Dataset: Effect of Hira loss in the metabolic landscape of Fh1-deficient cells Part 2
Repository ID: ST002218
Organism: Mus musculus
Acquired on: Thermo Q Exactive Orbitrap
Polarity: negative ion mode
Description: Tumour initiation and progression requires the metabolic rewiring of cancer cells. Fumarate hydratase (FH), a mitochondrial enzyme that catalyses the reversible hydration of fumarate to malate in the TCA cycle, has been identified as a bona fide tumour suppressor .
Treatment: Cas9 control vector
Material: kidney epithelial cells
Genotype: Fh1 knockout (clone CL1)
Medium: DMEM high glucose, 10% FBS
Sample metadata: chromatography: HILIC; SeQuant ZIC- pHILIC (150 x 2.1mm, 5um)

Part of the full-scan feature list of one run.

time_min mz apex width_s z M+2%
3.55 130.087 2.1e6 14 - -
3.55 89.022 1.8e6 11 - -
3.61 89.025 1.7e8 7 1 -
3.61 157.123 3.6e6 15 - -
3.61 143.108 3.3e6 14 - -
3.63 169.098 2.3e6 18 1 -
3.63 146.046 1.7e6 12 1 14
3.65 164.072 1.0e8 10 1 -
3.65 237.125 4.9e6 18 - -
3.65 147.045 2.1e6 10 1 -
3.65 170.997 1.3e6 16 - -
3.65 404.189 1.3e6 16 1 -
3.67 93.035 2.2e6 20 - -
3.67 121.030 1.3e6 25 - -
3.69 91.022 3.4e6 24 - -
3.69 171.139 2.2e6 265 - -
3.69 146.046 1.9e6 9 - -
3.69 87.045 1.9e6 37 - -
3.76 135.066 2.7e6 13 1 -
3.78 166.054 5.7e6 8 - -
3.93 89.024 8.2e6 6 - -
3.93 146.966 2.6e6 18 - -
4.01 129.092 1.5e6 26 - -
4.05 143.108 3.1e6 25 - -
4.07 101.061 9.6e6 31 - -
4.11 129.039 6.2e6 7 1 -
4.11 157.123 3.6e6 253 - -
4.11 91.022 3.6e6 82 - -
4.18 339.123 1.8e6 26 - -
4.20 143.108 3.3e6 18 - -
4.22 130.087 9.5e7 18 1 -
4.24 128.035 1.6e8 21 1 1
4.24 217.083 8.6e6 23 1 2
4.24 129.039 8.5e6 18 1 -
4.24 257.078 3.4e6 15 1 1
4.24 279.060 2.0e6 21 1 -
4.24 121.030 1.3e6 19 - -
4.26 155.010 3.3e6 18 - -
4.26 111.020 2.6e6 20 1 -
4.37 115.004 2.3e6 15 1 -
4.39 208.029 1.5e6 28 - -
4.55 143.108 3.3e6 16 1 -
4.55 129.092 1.6e6 52 1 -
4.60 87.045 1.9e6 9 - -
4.62 101.061 9.4e6 19 - -
4.62 166.054 6.6e6 34 - -
4.62 131.091 4.8e6 20 - -
4.62 187.072 2.0e6 29 1 4
4.64 146.046 1.5e7 29 1 59
4.64 237.125 4.7e6 82 - -
4.64 121.030 1.3e6 15 - -
4.74 143.108 3.1e6 6 - -
4.79 87.045 1.7e6 30 - -
4.81 192.034 1.8e6 29 1 -
4.87 319.077 1.3e6 16 - -
4.89 148.044 3.6e7 18 1 5
4.89 149.047 2.0e6 18 1 4
4.91 404.188 1.3e6 40 1 5
4.95 169.098 2.5e6 43 1 -
5.10 170.997 1.3e6 47 - -
5.25 203.083 2.1e7 19 1 1
5.25 414.171 2.5e6 21 1 4
5.25 407.173 1.3e6 14 1 4
5.27 429.155 1.5e6 16 1 3
5.29 101.061 9.4e6 20 - -
5.31 121.030 1.3e6 24 - -
5.31 157.025 1.3e6 35 1 4
5.43 166.054 5.6e6 5 - -
5.54 151.026 2.4e6 28 1 -
5.56 89.025 2.2e6 63 - -
5.62 93.035 2.3e6 206 - -
5.62 129.092 1.5e6 34 - -
5.83 101.061 8.7e6 6 - -
5.92 101.061 9.1e6 5 1 1
5.92 166.054 6.6e6 29 - -
5.92 128.035 1.9e6 39 - -
5.92 117.075 1.5e6 5 - -
5.98 94.981 1.6e6 137 - -
6.02 116.072 3.0e7 26 1 -
6.02 87.045 1.8e6 121 - -
6.08 166.054 6.6e6 18 - -
6.08 128.035 2.1e6 70 - -
6.11 124.122 9.6e6 26 1 1
6.11 91.022 3.3e6 5 - -
6.17 91.022 3.4e6 75 - -
6.17 143.108 3.2e6 145 - -
6.19 101.061 9.5e6 23 - -
6.19 121.030 1.3e6 21 - -
6.27 129.092 1.5e6 9 - -
6.29 166.054 6.5e6 9 - -
6.34 101.061 9.2e6 8 1 -
6.34 151.061 3.8e6 21 - -
6.42 166.054 6.3e6 8 - -
6.57 101.061 9.1e6 35 - -
6.57 129.092 1.4e6 16 - -
6.61 114.056 5.8e6 25 1 -
6.61 135.030 5.2e6 25 1 -
6.63 89.025 1.8e6 35 - -
6.63 80.917 1.3e6 30 - -
6.67 129.092 1.5e6 27 - -
6.69 166.054 6.4e6 14 - -
6.97 98.967 1.7e6 9 - -
7.09 258.982 1.2e6 21 1 99
7.11 98.967 2.7e6 9 - -
7.16 134.895 1.3e6 28 - -
7.20 98.967 3.3e6 5 - -
7.22 89.025 2.1e6 9 - -
7.22 87.045 1.5e6 17 - -
7.24 93.035 1.7e6 22 - -
7.32 143.108 2.5e6 25 - -
7.34 367.105 2.4e6 19 1 3
7.36 98.967 4.0e6 10 - -
7.36 212.024 1.3e6 35 - -
7.38 89.024 2.6e6 14 - -
7.43 215.033 1.3e8 26 1 34
7.43 179.056 4.0e6 26 - -
7.43 89.025 2.4e6 12 - -
7.49 98.967 5.3e6 7 - -
7.51 238.025 1.4e6 27 - -
7.59 96.970 1.5e7 30 - -
7.59 246.057 8.2e6 52 1 -
7.61 93.035 1.5e6 19 - -
7.65 180.067 2.7e7 27 1 1
7.65 248.054 2.9e6 52 1 6
7.67 96.970 1.7e7 7 - -
7.67 216.043 6.1e6 22 - -
7.67 218.040 2.1e6 24 - -
7.67 143.108 1.9e6 24 - -
7.69 169.098 2.8e6 34 1 -
7.74 98.967 6.4e6 15 - -
7.74 92.928 1.7e6 20 - -
7.74 94.925 1.3e6 34 - -
7.88 157.037 6.1e6 15 - -
8.09 96.970 2.0e7 5 - -
8.11 98.967 7.6e6 30 - -
8.13 89.024 2.1e6 11 - -
8.30 96.970 2.1e7 16 1 1
8.32 128.035 1.4e7 38 1 -
8.32 117.019 4.8e6 30 1 -
8.32 162.041 1.5e6 9 1 -
8.34 89.024 2.4e6 14 - -
8.34 92.928 1.3e6 19 - -
8.36 217.048 1.1e8 21 1 35
8.36 101.061 7.6e6 31 - -
8.36 93.035 1.9e6 18 - -
8.39 181.072 1.5e7 23 1 1
8.39 129.092 1.3e6 9 - -
8.41 135.030 2.2e6 10 1 5
8.43 371.137 2.6e6 11 1 3
8.43 134.895 1.6e6 18 - -
8.45 91.022 3.3e6 15 - -
8.53 167.021 1.5e6 11 1 -
8.53 129.092 1.5e6 13 - -
8.55 143.108 3.0e6 51 - -
8.57 121.030 1.4e6 16 - -
8.59 101.061 8.9e6 18 - -
8.61 165.041 1.2e6 40 1 -
8.72 166.054 7.1e6 21 - -
8.72 129.092 1.5e6 9 - -
8.80 115.077 3.7e6 144 - -
8.80 129.092 1.5e6 19 - -
8.87 245.043 1.0e7 13 1 2
8.87 89.025 2.5e6 33 - -
8.93 93.035 2.2e6 53 - -
8.95 87.045 1.7e6 46 1 -
8.99 113.025 1.4e6 11 - -
9.01 166.054 6.5e6 17 1 -
9.01 359.120 2.0e6 18 1 -
9.01 349.162 1.9e6 37 - -
9.10 89.025 3.6e6 17 - -
9.16 101.061 9.0e6 31 - -
9.16 129.092 1.4e6 15 1 -
9.18 215.033 3.8e7 35 1 35
9.18 117.019 1.3e6 19 - -
9.22 329.139 2.5e6 16 1 5
9.22 305.045 1.9e6 48 1 8
9.22 170.997 1.6e6 56 - -
9.22 383.101 1.5e6 24 - -
9.24 118.051 1.0e8 15 1 1
9.24 298.114 9.5e7 16 1 2
9.24 195.051 6.3e7 15 1 1
9.24 89.024 3.9e6 10 - -
9.24 259.091 3.4e6 15 1 -
9.26 91.022 3.4e6 46 - -
9.30 131.046 1.8e6 19 - -
9.32 166.054 5.6e6 5 - -
9.32 242.052 1.8e6 29 1 -
9.34 367.105 5.4e6 35 1 3
9.34 96.970 1.8e6 31 - -
9.34 311.110 1.7e6 19 - -
9.34 121.030 1.4e6 6 - -
9.36 113.025 1.9e6 15 - -
9.36 101.024 1.4e6 17 - -
9.36 366.109 1.4e6 32 - -
9.36 417.188 1.4e6 39 1 -
9.41 179.056 4.7e6 41 - -
9.41 347.103 3.3e6 14 1 5
9.41 161.046 1.2e6 54 1 -
9.43 89.025 3.9e6 34 - -
9.43 91.022 3.4e6 17 - -
9.43 308.099 2.8e6 12 1 2
9.47 121.030 1.6e6 20 - -
9.51 304.071 9.9e6 19 - -
9.53 87.045 1.8e6 71 - -
9.55 93.035 2.2e6 42 1 -
9.55 124.002 1.3e6 7 - -
9.57 130.051 2.2e6 14 1 -
9.59 249.022 1.2e7 11 1 9
9.59 88.040 1.0e7 5 1 -
9.59 499.052 1.4e6 10 1 18
9.61 124.007 2.2e8 15 1 5
9.61 91.022 3.6e6 12 - -
9.63 125.011 4.9e6 17 - -
9.63 125.007 1.9e6 16 - -
9.65 88.040 2.1e7 5 1 -
9.65 143.108 3.1e6 37 - -
9.65 129.092 1.5e6 27 - -
9.70 381.111 7.5e6 16 1 4
9.72 88.040 2.6e7 5 1 -
9.74 130.062 6.4e6 14 1 -
9.74 165.019 1.9e6 29 1 -
9.76 318.096 3.7e7 15 1 2
9.76 197.022 3.6e6 16 1 2
9.76 387.166 3.5e6 11 1 3
9.76 94.981 1.9e6 95 - -
9.76 121.030 1.7e6 26 1 -
9.78 171.006 2.2e7 17 1 1
9.78 256.096 4.4e6 16 1 2
9.78 91.022 3.4e6 30 - -
9.78 334.126 2.1e6 14 1 4
9.84 154.062 3.5e7 30 1 -
9.88 161.057 1.6e6 15 1 -
9.99 89.025 1.6e6 74 - -
10.01 108.013 2.7e6 13 1 5
10.09 166.054 5.6e6 29 - -
10.18 88.040 1.5e6 17 - -
10.18 129.092 1.4e6 21 - -
10.30 145.062 5.1e8 7 1 1
10.32 127.051 2.4e7 12 1 -
10.32 128.035 1.4e7 15 1 -
10.32 291.131 1.3e7 15 1 -
10.32 313.113 6.8e6 20 1 -
10.32 356.150 4.0e6 20 1 5
10.32 125.036 2.1e6 11 1 10
10.34 145.056 3.9e6 11 - -
10.34 146.059 3.9e6 14 1 -
10.34 145.057 3.5e6 6 - -
10.34 101.072 1.7e6 15 1 -
10.36 145.045 1.2e6 6 - -
10.38 101.061 8.8e6 34 - -
10.40 87.045 1.7e6 5 - -
10.40 96.970 1.6e6 77 - -
10.45 131.046 9.7e6 10 1 1
10.51 88.040 2.1e6 14 1 -
10.57 93.035 2.1e6 40 - -
10.59 87.045 1.7e6 16 - -
10.61 249.055 1.7e7 14 1 4
10.61 143.108 2.9e6 58 - -
10.61 121.030 1.4e6 16 - -
10.68 104.035 1.3e7 4 - -
10.68 74.025 4.7e6 5 1 -
10.68 170.997 2.3e6 15 1 4
10.68 286.061 2.2e6 9 1 4
10.70 664.119 9.7e6 10 1 6
10.70 237.125 3.3e6 20 1 -
10.70 121.030 1.3e6 10 - -
10.72 346.056 6.0e6 10 1 2
10.74 74.025 6.4e6 6 1 -
10.76 653.141 1.5e6 9 1 9
10.78 104.035 3.2e7 9 1 1
10.80 272.089 2.5e6 17 1 -
10.80 87.045 1.7e6 9 - -
10.80 102.056 1.7e6 7 - -
10.82 306.077 3.4e8 17 1 4
10.82 662.103 9.9e6 14 1 -
10.84 613.161 1.3e7 15 1 10
10.84 74.025 3.6e6 6 - -
10.84 540.054 2.8e6 14 1 -
10.84 218.067 1.4e6 14 1 -
10.86 152.535 4.4e6 12 2 -
10.86 115.077 3.6e6 12 - -
10.86 143.108 2.8e6 22 - -
10.88 91.022 3.6e6 44 - -
10.90 101.061 9.1e6 50 - -
10.90 87.045 1.6e6 6 - -
10.90 129.092 1.6e6 32 - -
10.94 214.049 1.6e7 10 1 1
10.94 521.133 4.2e6 11 1 4
10.94 115.077 3.7e6 90 - -
10.99 146.046 1.5e8 11 1 1
10.99 128.035 1.3e7 12 1 1
10.99 102.056 1.1e7 11 1 -
11.03 91.022 3.4e6 35 - -
11.05 231.062 1.4e7 10 1 1
11.05 87.045 1.7e6 11 - -
11.09 96.970 7.3e6 5 - -
11.09 302.100 2.0e6 10 1 -
11.11 143.108 2.9e6 7 - -
11.11 121.030 1.3e6 15 - -
11.13 261.073 1.9e7 10 1 2
11.13 182.059 8.1e6 5 - -
11.13 78.959 1.4e6 5 - -
11.15 489.143 1.4e6 19 1 6
11.17 96.970 2.0e7 5 - -
11.19 87.045 1.5e6 5 - -
11.21 244.059 3.2e7 12 1 1
11.21 182.059 1.8e7 12 1 -
11.21 122.985 2.3e6 6 - -
11.21 93.035 2.2e6 9 - -
11.21 280.036 2.2e6 12 1 -
11.21 152.012 2.1e6 12 1 -
11.21 78.959 1.9e6 9 - -
11.21 427.126 1.8e6 11 1 3
11.23 168.043 1.7e6 14 1 -
11.23 89.024 1.4e6 12 - -
11.23 548.192 1.3e6 11 1 5
11.26 145.062 6.0e6 5 - -
11.26 124.007 1.8e6 9 - -
11.26 88.040 1.6e6 15 1 -
11.28 132.030 2.5e7 10 1 1
11.28 122.985 2.2e6 10 1 -
11.30 143.108 2.9e6 32 - -
11.32 129.092 1.4e6 29 - -
11.36 273.038 4.7e6 10 1 2
11.36 128.035 2.3e6 21 - -
11.38 161.046 3.2e6 24 1 -
11.40 341.109 2.1e6 21 1 -
11.42 89.025 1.5e6 19 - -
11.46 87.045 1.7e6 29 - -
11.46 94.981 1.4e6 59 - -
11.48 93.035 2.2e6 39 - -
11.53 134.047 2.3e6 15 1 -
11.57 112.041 2.5e6 14 1 -
11.57 190.018 1.8e6 15 - -
11.63 478.091 1.9e6 10 1 -
11.63 343.020 1.4e6 7 1 -
11.65 91.022 3.4e6 34 - -
11.65 121.030 1.4e6 24 - -
11.67 175.025 1.2e6 9 1 -
11.69 229.083 2.9e6 8 1 -
11.69 146.046 2.2e6 5 1 -
11.71 171.006 1.2e7 15 1 -
11.71 203.067 3.3e6 9 1 -
11.71 233.078 3.1e6 9 1 -
11.71 128.035 2.3e6 10 - -
11.73 73.030 3.1e6 11 1 -
11.76 96.970 1.3e7 4 - -
11.76 359.120 6.9e6 6 1 3
11.76 323.029 4.6e6 7 1 2
11.76 258.039 3.6e6 7 1 -
11.76 271.105 3.5e6 7 1 -
11.76 367.105 3.4e6 7 1 -
11.76 215.033 2.2e6 6 - -
11.76 193.035 1.4e6 7 1 -
11.76 328.059 1.3e6 9 1 -
11.78 117.019 9.3e7 10 1 1
11.78 179.056 5.1e7 10 1 1
11.78 294.050 2.4e6 7 1 -
11.78 99.009 2.1e6 9 1 -
11.78 161.046 1.8e6 10 1 -
11.78 277.033 1.6e6 7 1 -
11.78 129.092 1.4e6 22 - -
11.80 168.991 3.2e7 7 1 -
11.80 96.970 2.4e7 5 - -
11.80 147.030 5.7e6 10 1 -
11.80 476.075 5.5e6 5 1 -
11.80 246.968 3.1e6 7 - -
11.80 313.045 2.9e6 7 1 -
11.80 349.055 2.7e6 7 1 -
11.80 78.959 1.3e6 6 - -
11.82 73.030 2.8e6 9 - -
11.82 392.566 2.2e6 7 2 -
11.82 341.005 1.9e6 6 1 -
11.84 338.989 4.7e7 5 1 2
11.84 87.045 1.7e6 24 - -
11.84 398.956 1.7e6 6 1 -
11.84 508.987 1.6e6 6 - -
11.84 357.000 1.4e6 6 - -
11.88 210.029 2.1e6 11 1 -
11.90 606.075 9.8e7 10 1 5
11.90 302.534 2.5e6 11 2 -
11.90 628.057 1.7e6 14 1 6
11.96 128.035 2.1e6 15 - -
11.96 93.035 2.0e6 20 - -
11.96 171.139 2.0e6 86 - -
11.96 129.092 1.3e6 12 - -
11.98 613.141 2.8e6 10 1 7
11.98 121.030 1.3e6 10 - -
12.01 145.014 1.3e7 10 1 1
12.01 101.024 4.0e6 10 1 -
12.05 229.012 3.9e6 7 1 1
12.09 333.059 7.7e6 12 1 2
12.09 426.023 7.5e6 20 1 3
12.09 326.989 1.9e6 5 - -
12.11 101.061 8.6e6 10 - -
12.13 78.959 1.4e7 4 - -
12.15 96.970 3.4e8 6 - -
12.15 91.022 3.2e6 9 - -
12.17 129.092 1.4e6 24 - -
12.19 194.946 2.6e8 11 1 2
